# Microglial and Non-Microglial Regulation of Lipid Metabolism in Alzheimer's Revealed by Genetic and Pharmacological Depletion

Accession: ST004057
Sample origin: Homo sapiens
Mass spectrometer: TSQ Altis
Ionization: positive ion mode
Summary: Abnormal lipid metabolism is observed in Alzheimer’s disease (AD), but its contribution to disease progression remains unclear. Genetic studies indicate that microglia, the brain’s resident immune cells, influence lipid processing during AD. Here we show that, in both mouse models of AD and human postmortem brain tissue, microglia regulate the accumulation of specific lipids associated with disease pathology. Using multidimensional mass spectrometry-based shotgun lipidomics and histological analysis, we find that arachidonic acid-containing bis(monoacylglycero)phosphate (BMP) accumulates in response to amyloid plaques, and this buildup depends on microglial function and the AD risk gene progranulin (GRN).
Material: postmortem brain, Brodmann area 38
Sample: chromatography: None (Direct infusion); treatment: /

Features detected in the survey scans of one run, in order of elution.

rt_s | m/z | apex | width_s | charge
3 | 780.9 | 2.6e5 | 4 | -
4 | 558.8 | 1.7e5 | 4 | -
6 | 585.9 | 1.4e5 | 7 | -
7 | 781.9 | 1.6e5 | 4 | -
7 | 555.4 | 1.3e5 | 4 | -
7 | 696.7 | 2.3e5 | 7 | -
7 | 563.7 | 1.3e5 | 4 | -
7 | 534.6 | 1.2e5 | 3 | -
9 | 834.0 | 2.0e5 | 7 | -
9 | 511.8 | 1.1e5 | 6 | -
